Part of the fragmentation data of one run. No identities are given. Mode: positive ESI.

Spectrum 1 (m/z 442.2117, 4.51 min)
m/z 137.064   100; 323.093   50; 250.147   42; 177.060   24; 422.161   19; 267.174   19; 439.188   17; 145.033   16; 138.066   15; 256.065   12; 201.061   12; 324.094   12; 375.241   11; 179.075   10; 291.065   10; 440.187   8; 363.650   7; 72.087   7; 159.121   7; 251.148   7; 279.218   6; 297.133   6; 110.077   5; 81.075   5; 133.105   5; 215.180   5; 251.183   5; 124.081   5

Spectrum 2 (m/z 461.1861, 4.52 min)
m/z 461.185   100; 130.055   66; 148.065   55; 84.050   32; 137.063   20; 373.149   18; 372.157   15; 364.144   14; 102.061   13; 393.160   11; 277.220   11; 384.157   11; 336.111   11; 384.654   10; 323.100   10; 325.109   9; 109.107   9; 459.289   9; 459.239   9; 295.228   9; 314.106   8; 93.075   7; 126.028   7; 250.147   6; 107.090   6; 199.150   6; 438.674   6; 120.086   6

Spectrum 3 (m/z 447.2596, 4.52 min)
m/z 447.259   100; 375.237   95; 376.241   21; 137.064   12; 110.077   10; 156.080   7; 369.196   6; 134.033   5; 95.091   5; 351.191   5; 293.213   4; 287.204   4; 445.259   3; 267.177   3; 161.136   3; 173.136   3; 107.090   3; 145.106   3; 296.154   3; 377.242   3; 151.114   3; 130.071   3; 133.033   3; 229.078   3

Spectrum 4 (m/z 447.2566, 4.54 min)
m/z 375.238   100; 447.258   97; 376.240   20; 110.075   6; 351.188   5; 445.264   3; 136.065   3; 137.063   3

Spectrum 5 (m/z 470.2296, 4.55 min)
m/z 345.146   100; 346.150   22; 468.304   13; 156.080   7; 110.076   5; 180.105   5; 369.196   4; 347.155   4; 351.185   4; 327.135   4

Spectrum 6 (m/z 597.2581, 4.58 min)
m/z 462.270   100; 337.256   51; 463.272   24; 126.026   21; 319.246   17; 227.147   16; 464.272   10; 338.259   10; 208.066   10; 344.172   8; 480.282   8; 345.179   8; 213.168   7; 595.353   7; 227.181   6; 594.332   6; 199.151   6; 301.112   6; 209.136   5; 159.121   4; 478.266   4; 352.160   4; 343.168   4; 320.247   3; 241.199   3; 229.165   3

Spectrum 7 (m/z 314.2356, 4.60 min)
m/z 85.034   100; 314.238   31; 109.106   29; 255.160   18; 144.106   12; 153.132   10; 156.080   9; 95.091   7; 147.120   6; 121.108   6; 107.092   6; 111.122   6; 171.069   5; 111.087   5; 136.125   5; 217.078   4; 110.073   4; 195.123   4; 161.136   4; 135.124   4; 241.102   4; 119.090   4; 143.090   4; 108.050   3; 199.151   3

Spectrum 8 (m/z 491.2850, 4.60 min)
m/z 491.286   100; 419.264   70; 420.270   18; 351.187   11; 369.197   10; 233.169   5; 387.201   3; 120.086   3; 261.167   3; 489.318   3; 421.269   2; 247.085   2; 209.138   2; 333.177   2

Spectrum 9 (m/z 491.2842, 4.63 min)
m/z 491.284   100; 419.263   63; 420.268   16; 369.197   9; 351.186   8; 387.207   3; 233.167   3; 368.138   3; 367.132   3; 489.316   3; 147.121   3; 120.084   2; 229.077   2; 287.170   2; 333.175   2

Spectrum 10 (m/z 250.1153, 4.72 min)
m/z 182.053   100; 134.051   33; 165.026   12; 152.062   7; 167.033   5; 119.034   4; 159.120   4; 105.077   4; 194.055   4; 250.114   4

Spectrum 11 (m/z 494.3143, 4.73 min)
m/z 312.198   100; 330.209   66; 245.157   50; 287.168   48; 258.188   46; 313.187   40; 491.281   39; 349.171   26; 492.292   24; 419.268   24; 376.214   23; 304.195   22; 161.063   18; 165.061   18; 412.286   18; 227.149   16; 151.117   16; 136.081   15; 395.265   14; 331.215   14; 288.172   14; 277.221   14; 420.264   13; 134.064   12; 430.296   12; 331.084   12; 133.105   12; 182.086   11

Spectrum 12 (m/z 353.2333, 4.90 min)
m/z 353.232   100; 351.217   18; 133.106   17; 199.149   15; 159.120   14; 145.104   13; 147.121   11; 121.106   11; 299.201   11; 197.133   10; 119.088   8; 211.153   8; 161.137   8; 213.168   8; 105.075   7; 287.119   7; 134.067   7; 131.088   7; 186.082   6; 197.044   6; 175.154   6; 95.093   6; 177.127   6; 215.183   6; 245.159   6; 169.107   6; 170.083   6; 201.170   6

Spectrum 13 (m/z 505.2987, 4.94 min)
m/z 505.299   100; 433.279   47; 434.281   12; 503.297   7; 447.297   7; 503.262   7; 355.267   4; 433.224   3; 448.298   3; 121.106   2; 161.136   2; 173.136   2; 135.121   2; 503.186   2; 351.188   2; 359.216   2; 435.288   2; 502.316   2; 275.199   2; 177.060   2; 487.313   2; 119.089   2; 317.190   2; 169.104   2; 502.281   2; 110.078   1; 369.193   1; 387.198   1

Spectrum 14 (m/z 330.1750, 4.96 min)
m/z 225.134   100; 208.173   39; 226.184   11; 141.131   10; 226.134   9; 139.024   9; 330.177   7; 209.156   7; 244.141   5; 260.042   5; 315.050   4; 88.044   4; 161.136   4; 96.048   4; 99.032   3; 198.135   3; 140.150   3; 147.121   3; 227.131   3; 270.153   3; 107.090   3; 148.082   3; 266.160   3; 149.136   3; 91.057   3

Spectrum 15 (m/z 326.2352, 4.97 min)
m/z 324.235   100; 86.102   40; 132.106   39; 133.106   35; 149.136   31; 225.134   27; 159.121   23; 93.075   20; 135.121   18; 107.089   16; 151.116   16; 105.074   13; 131.090   12; 177.130   11; 117.075   11; 95.090   9; 91.059   8; 208.174   7; 135.085   7; 153.131   6; 121.106   6; 79.060   6; 123.086   6; 107.056   5; 309.212   5; 119.089   5; 121.068   5; 141.131   4

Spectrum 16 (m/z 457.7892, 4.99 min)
m/z 389.253   100; 355.265   22; 431.266   16; 85.034   14; 447.245   11; 387.237   10; 109.106   8; 121.106   8; 371.212   7; 429.237   7; 119.091   7; 351.188   7; 390.257   6; 159.122   6; 353.203   6; 95.090   6; 279.235   6; 81.076   5; 145.105   5; 173.136   5; 149.099   5; 199.153   5; 395.245   5; 123.121   5; 135.122   5; 411.218   4; 335.189   4; 261.222   4

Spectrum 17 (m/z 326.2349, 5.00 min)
m/z 324.235   100; 86.102   35; 132.106   26; 133.106   26; 135.120   20; 93.076   18; 131.090   14; 149.136   13; 159.120   13; 151.117   12; 225.135   12; 309.175   12; 91.059   11; 117.075   10; 107.090   10; 119.092   9; 105.074   7; 153.133   7; 121.105   6; 83.055   6; 95.092   6; 177.133   5; 208.175   5; 195.145   5; 109.071   4; 149.098   4; 109.106   4; 309.212   4

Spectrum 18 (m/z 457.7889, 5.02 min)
m/z 389.254   100; 390.256   15; 355.267   14; 447.243   12; 431.267   11; 159.120   11; 351.189   11; 363.213   11; 85.035   10; 429.229   10; 455.265   10; 95.092   8; 149.102   8; 371.210   8; 387.235   8; 173.137   7; 456.247   7; 279.233   6; 135.123   6; 161.138   6; 157.107   6; 353.201   6; 107.091   6; 411.226   6; 445.209   5; 356.272   5; 409.190   5; 145.108   5

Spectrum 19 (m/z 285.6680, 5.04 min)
m/z 224.129   100; 215.123   72; 206.119   39; 233.133   29; 159.121   22; 187.109   15; 200.118   14; 105.075   14; 269.109   13; 271.124   13; 145.105   12; 196.114   11; 197.111   10; 161.136   9; 178.102   9; 147.119   9; 119.090   9; 251.099   9; 143.059   9; 190.098   8; 133.105   8; 157.105   8; 203.105   8; 193.041   8; 191.110   8; 109.106   7; 135.121   7; 203.064   7

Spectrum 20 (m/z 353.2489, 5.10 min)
m/z 145.105   100; 143.090   72; 157.106   71; 297.187   68; 185.136   65; 209.136   64; 245.158   62; 171.120   58; 235.152   57; 225.166   55; 183.120   47; 271.173   46; 169.105   46; 253.161   45; 227.148   43; 335.242   41; 197.135   34; 285.189   33; 210.142   29; 199.152   28; 159.121   28; 170.111   26; 105.075   25; 211.153   25; 317.231   24; 196.127   24; 95.089   23; 246.161   22

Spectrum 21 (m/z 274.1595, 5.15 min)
m/z 224.128   100; 215.123   60; 206.117   40; 233.134   24; 105.074   21; 159.122   20; 131.090   20; 145.106   20; 133.105   19; 269.109   19; 95.091   18; 196.098   18; 197.111   17; 93.075   16; 147.121   16; 157.104   16; 200.118   16; 161.136   15; 190.098   14; 119.090   13; 163.079   13; 271.123   13; 81.076   13; 178.100   12; 187.110   12; 193.040   12; 185.093   11; 107.090   11

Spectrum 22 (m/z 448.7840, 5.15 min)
m/z 447.243   100; 429.232   29; 355.265   23; 159.121   10; 430.236   9; 446.279   8; 411.223   7; 356.266   6; 135.121   5; 337.255   5; 161.136   5; 133.106   5; 446.782   5; 195.141   4; 437.274   4; 95.091   4; 373.277   4; 410.261   3; 147.120   3; 173.137   3; 445.225   3

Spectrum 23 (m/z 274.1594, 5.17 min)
m/z 224.128   100; 215.123   59; 105.074   32; 233.134   31; 206.116   28; 119.090   23; 159.119   22; 95.090   18; 196.114   16; 251.100   15; 107.089   15; 161.137   13; 197.112   13; 81.076   13; 97.972   13; 200.116   13; 271.121   13; 187.094   12; 91.060   12; 157.104   12; 147.120   12; 131.092   11; 98.980   11; 143.089   11; 178.090   11; 109.106   10; 269.106   10; 191.108   10

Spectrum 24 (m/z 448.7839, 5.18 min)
m/z 447.243   100; 429.233   31; 355.266   24; 159.121   13; 446.279   8; 430.238   7; 356.266   7; 411.222   7; 161.137   6; 337.255   5; 147.121   5; 195.142   5; 135.123   5; 446.782   4; 145.106   4; 133.105   4; 199.152   4; 373.273   4; 173.136   4; 437.273   4; 95.091   4; 445.226   3; 105.075   3; 177.132   3; 431.240   3

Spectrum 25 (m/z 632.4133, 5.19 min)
m/z 632.414   100; 447.243   36; 355.265   32; 373.275   12; 465.252   12; 356.269   10; 429.234   9; 448.246   9; 159.120   6; 446.282   5; 337.253   5; 419.265   4; 623.406   4; 466.256   4; 391.282   4; 623.910   4; 446.781   4; 437.275   3; 445.225   3; 374.279   3; 483.269   3; 410.260   3; 536.236   3; 147.121   3; 614.908   3; 614.405   3; 353.252   3; 463.238   3

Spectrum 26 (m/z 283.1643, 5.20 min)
m/z 224.128   100; 215.123   83; 206.118   40; 233.133   29; 159.120   21; 196.099   19; 200.117   19; 95.091   19; 119.090   16; 93.075   15; 161.136   14; 147.121   14; 133.106   14; 269.109   14; 107.091   14; 105.075   14; 271.124   13; 181.092   12; 187.110   11; 203.103   11; 190.097   11; 98.980   10; 131.090   10; 191.110   10; 145.106   9; 81.075   9; 157.104   9; 143.089   8

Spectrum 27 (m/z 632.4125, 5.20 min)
m/z 632.414   100; 447.245   43; 355.265   39; 465.252   18; 373.276   12; 448.244   11; 356.268   10; 536.238   8; 446.283   8; 429.234   8; 483.265   7; 337.255   7; 466.254   5; 463.233   5; 159.119   5; 410.262   5; 374.278   5; 161.137   4; 345.146   4; 623.409   4; 427.264   4; 353.248   4; 371.262   4; 623.908   3; 391.284   3; 410.760   3; 147.120   3; 195.142   3

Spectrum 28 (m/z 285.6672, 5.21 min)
m/z 224.128   100; 215.123   70; 206.118   37; 233.133   32; 159.121   13; 196.097   13; 95.090   11; 200.118   11; 269.109   11; 197.111   10; 107.090   10; 190.097   9; 161.137   9; 145.105   9; 105.075   9; 203.105   9; 119.091   9; 187.094   8; 147.121   8; 133.106   7; 271.124   7; 251.097   6; 181.092   6; 81.076   6; 191.108   6; 172.087   6; 121.105   6; 189.091   6

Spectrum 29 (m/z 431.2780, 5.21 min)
m/z 429.262   100; 431.276   91; 428.300   25; 85.034   17; 249.186   12; 213.164   11; 147.122   11; 121.106   11; 133.105   11; 159.122   10; 151.117   9; 95.090   8; 145.105   7; 105.074   7; 149.135   7; 119.089   7; 161.137   6; 355.266   6; 199.153   6; 135.122   6; 250.194   6; 351.215   6; 109.105   6; 411.251   6; 123.123   6; 181.127   5; 93.071   5; 143.090   5

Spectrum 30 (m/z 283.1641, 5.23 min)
m/z 224.128   100; 215.123   74; 206.117   41; 159.122   28; 233.134   22; 133.105   19; 95.091   17; 196.098   16; 107.092   15; 200.117   15; 190.098   14; 187.109   14; 197.110   14; 145.105   13; 121.106   12; 161.136   12; 105.074   10; 203.105   10; 271.124   10; 269.108   10; 119.090   10; 251.101   9; 147.120   9; 203.064   9; 191.110   9; 93.075   9; 175.034   8; 183.091   8

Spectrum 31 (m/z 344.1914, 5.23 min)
m/z 239.149   100; 222.189   37; 139.025   19; 240.200   16; 155.148   14; 240.150   10; 223.172   8; 344.189   7; 280.177   7; 95.091   6; 241.145   6; 161.136   5; 258.156   5; 133.106   5; 119.090   5; 105.074   5; 212.152   4; 127.028   4; 238.163   3; 96.051   3; 133.070   3; 284.169   3; 298.188   3; 79.060   3

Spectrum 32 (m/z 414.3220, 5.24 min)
m/z 414.324   100; 85.033   68; 144.108   15; 121.106   13; 221.157   13; 95.091   11; 109.106   10; 135.119   9; 175.150   9; 387.207   9; 161.138   8; 133.106   8; 235.208   7; 147.121   7; 145.106   7; 159.120   6; 81.075   6; 93.077   6; 216.079   6; 173.134   5; 217.196   5; 119.089   5; 203.146   5; 131.091   5; 107.089   5; 222.163   5; 83.091   5; 123.122   5

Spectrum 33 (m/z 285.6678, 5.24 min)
m/z 224.128   100; 215.123   71; 206.118   31; 233.134   28; 159.121   17; 200.117   13; 197.112   12; 105.074   11; 269.108   10; 203.105   10; 196.113   9; 187.109   9; 271.125   9; 196.100   9; 147.121   8; 161.137   8; 157.105   7; 81.075   7; 164.082   7; 119.089   7; 131.090   7; 133.105   7; 95.091   7; 209.125   6; 107.091   6; 173.136   6; 183.090   6; 121.106   6

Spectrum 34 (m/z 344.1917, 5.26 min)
m/z 239.150   100; 222.189   44; 240.152   20; 139.024   13; 155.146   12; 240.200   11; 223.173   10; 95.090   7; 258.155   7; 280.175   6; 187.040   5; 284.168   5; 85.107   4; 344.190   4; 137.141   4; 212.153   4; 241.149   4; 154.165   4; 175.150   3; 135.121   3; 255.147   3; 110.067   3

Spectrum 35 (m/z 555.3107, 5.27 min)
m/z 555.310   100; 130.054   18; 189.168   18; 333.208   13; 144.107   10; 85.033   10; 119.090   7; 122.032   7; 164.042   6; 133.105   6; 130.090   5; 105.075   5; 426.270   4; 160.047   4; 553.296   4; 394.297   4; 392.282   3; 147.120   3; 203.183   3; 183.068   3; 243.147   3; 91.060   3; 95.090   2; 145.107   2; 334.212   2; 231.177   2; 118.037   2; 93.075   2

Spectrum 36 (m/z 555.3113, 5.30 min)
m/z 555.312   100; 130.054   18; 189.168   15; 144.106   14; 333.210   11; 85.034   9; 119.089   8; 553.299   8; 122.032   7; 133.107   6; 164.041   6; 130.091   5; 243.150   5; 334.211   4; 147.119   4; 160.046   4; 392.279   4; 105.076   4; 203.183   3; 394.299   3; 190.173   3; 426.276   3; 91.059   3; 95.091   2; 455.318   2; 93.074   2; 123.120   2; 393.291   2

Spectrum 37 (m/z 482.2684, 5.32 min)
m/z 335.193   100; 353.203   72; 289.196   25; 176.111   24; 317.181   22; 336.197   18; 354.206   12; 158.101   11; 241.158   10; 188.148   8; 169.137   6; 86.102   6; 290.197   5; 245.169   5; 318.185   5; 177.113   5; 132.083   4; 160.080   4; 162.118   4; 279.173   3

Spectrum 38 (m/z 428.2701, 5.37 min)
m/z 355.265   100; 356.269   26; 373.276   17; 411.223   16; 85.034   8; 247.173   8; 213.168   8; 159.121   8; 245.157   8; 147.121   7; 161.137   7; 145.105   6; 261.188   6; 287.223   5; 374.280   5; 133.106   5; 412.226   5; 199.152   5; 227.183   5; 337.255   5; 107.090   5; 119.091   4; 393.212   4; 173.136   4; 211.151   3; 357.273   3; 273.186   3; 121.106   3

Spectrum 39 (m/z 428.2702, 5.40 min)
m/z 355.265   100; 356.269   25; 411.222   15; 373.276   11; 147.121   8; 213.167   8; 245.156   7; 85.034   7; 159.121   6; 145.105   6; 247.172   6; 199.152   5; 412.225   5; 287.223   5; 161.137   5; 227.183   4; 393.211   4; 337.254   4; 133.105   4; 261.188   4; 254.206   3; 107.090   3; 357.272   3

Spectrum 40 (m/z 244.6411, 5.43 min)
m/z 224.129   100; 170.082   54; 105.074   49; 107.090   40; 206.117   34; 97.972   29; 203.064   28; 145.105   27; 197.109   24; 177.090   24; 215.123   23; 196.096   22; 169.074   21; 183.090   20; 81.076   20; 193.042   20; 119.091   19; 131.089   19; 115.983   19; 93.075   18; 91.059   18; 190.098   18; 177.048   17; 133.106   17; 239.182   16; 147.119   16; 144.098   16; 159.120   15

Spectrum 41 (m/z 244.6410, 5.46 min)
m/z 224.129   100; 170.082   52; 107.090   40; 105.074   35; 215.122   35; 145.105   32; 169.075   31; 233.134   29; 97.973   29; 206.117   29; 203.064   26; 93.075   24; 175.030   24; 196.097   23; 91.059   21; 133.105   20; 159.122   20; 197.109   20; 81.075   19; 115.982   19; 185.052   18; 147.119   18; 190.097   18; 183.091   18; 119.089   17; 131.089   17; 203.106   16; 193.042   15

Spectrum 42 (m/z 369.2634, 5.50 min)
m/z 369.262   100; 355.266   34; 199.150   9; 213.166   9; 145.105   8; 147.122   8; 254.205   8; 133.107   7; 159.120   7; 119.091   6; 161.135   6; 131.089   6; 247.171   5; 105.075   5; 173.136   5; 245.158   5; 259.169   4; 185.136   4; 239.182   4; 157.106   4; 227.182   4; 107.091   3; 332.297   3; 337.257   3; 109.105   3; 183.123   3; 121.105   3; 81.075   3

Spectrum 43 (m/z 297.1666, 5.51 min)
m/z 123.048   100; 203.114   52; 174.095   50; 154.080   30; 249.105   19; 232.132   14; 161.137   13; 153.072   13; 261.156   13; 95.087   12; 133.055   11; 194.111   9; 159.122   9; 109.105   9; 160.062   8; 137.063   8; 135.121   8; 173.054   8; 191.066   8; 125.057   8; 131.090   7; 124.047   7; 162.078   7; 93.077   6; 149.063   6; 151.035   6; 189.085   6; 105.074   6

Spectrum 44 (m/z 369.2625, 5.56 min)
m/z 369.263   100; 355.266   71; 367.250   50; 147.121   21; 213.166   21; 133.106   19; 334.313   19; 145.107   17; 159.122   16; 105.075   14; 197.137   13; 227.182   13; 119.093   12; 173.138   12; 161.134   10; 239.182   10; 85.035   9; 273.187   9; 261.185   8; 187.150   8; 259.166   8; 185.135   8; 332.295   8; 109.106   8; 254.204   7; 157.105   7; 93.075   7; 107.090   7

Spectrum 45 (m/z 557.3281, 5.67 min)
m/z 557.328   100; 335.224   38; 555.311   37; 85.033   28; 130.092   16; 144.104   16; 164.040   9; 277.092   8; 135.122   7; 122.033   7; 130.055   7; 191.183   6; 109.107   6; 336.224   6; 121.104   5; 131.075   5; 149.138   5; 333.215   5; 458.338   4; 142.942   4; 449.254   4; 147.122   4; 189.163   4; 95.092   4; 396.307   4; 355.260   4; 177.059   4; 203.186   4

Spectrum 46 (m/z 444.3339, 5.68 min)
m/z 442.355   100; 85.034   49; 144.106   14; 444.336   14; 249.189   11; 109.105   7; 149.136   7; 121.106   7; 135.120   6; 133.107   5; 441.285   4; 81.075   4; 147.122   4; 95.092   4; 137.101   4; 123.121   4; 145.106   4; 107.091   3; 119.091   3; 213.167   3; 163.154   3; 149.100   3; 427.322   3; 93.076   3

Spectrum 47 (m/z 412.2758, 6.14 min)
m/z 357.281   100; 358.285   25; 147.121   18; 149.137   14; 161.137   13; 215.182   13; 395.225   12; 109.105   11; 119.091   11; 107.090   11; 135.120   10; 195.141   10; 247.172   10; 243.212   9; 175.152   9; 121.105   9; 95.090   9; 133.105   9; 159.118   7; 93.075   7; 201.168   6; 221.159   6; 189.167   6; 339.269   6; 275.204   6; 261.187   5; 229.196   5; 173.137   5

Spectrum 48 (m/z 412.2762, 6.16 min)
m/z 357.281   100; 358.285   29; 161.138   25; 147.121   24; 135.121   20; 149.137   19; 215.183   16; 247.172   15; 275.204   14; 159.121   14; 95.091   13; 261.188   13; 201.168   12; 249.192   12; 105.076   12; 121.106   12; 119.089   12; 395.228   11; 109.106   11; 175.152   10; 195.140   10; 243.213   10; 107.090   9; 133.104   8; 235.171   8; 229.200   8; 130.091   8; 145.106   8

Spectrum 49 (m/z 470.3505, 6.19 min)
m/z 470.351   100; 277.220   42; 85.034   37; 144.106   17; 135.122   16; 121.105   13; 379.250   13; 147.122   12; 109.107   11; 107.090   10; 468.282   10; 361.240   10; 259.210   10; 133.106   10; 447.245   9; 449.261   9; 95.091   9; 149.138   8; 431.248   8; 278.223   7; 165.130   7; 184.078   6; 241.201   6; 195.142   5; 145.108   5; 362.246   5; 165.095   5; 161.137   5

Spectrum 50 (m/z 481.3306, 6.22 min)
m/z 306.283   100; 481.330   78; 307.286   29; 437.266   12; 184.077   8; 450.267   8; 397.276   4; 438.268   4; 333.240   3; 308.291   3

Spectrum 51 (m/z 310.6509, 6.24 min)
m/z 266.036   100; 248.025   56; 220.032   37; 202.021   31; 238.042   29; 230.016   22; 222.046   21; 186.026   18; 204.037   17; 240.057   17; 284.048   16; 199.151   16; 159.120   15; 123.048   14; 107.089   12; 119.091   10; 185.132   9; 249.032   9; 147.121   8; 267.041   8; 161.133   6; 227.181   6; 81.076   6; 173.135   6; 213.162   6; 131.092   6; 109.105   6; 105.073   6

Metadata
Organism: Mus musculus
Mass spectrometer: impact
Study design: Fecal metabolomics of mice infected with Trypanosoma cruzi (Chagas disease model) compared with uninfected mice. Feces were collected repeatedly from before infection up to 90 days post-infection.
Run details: latitude and longitude as deposited: 32.84 N, 117.26 W; health: healthy; infection phase: post; time: day 7 post-infection; treatment: uninfected control; extract: 50% methanol; material: feces; method: LC-MS C18 positive ESI, maXis Impact
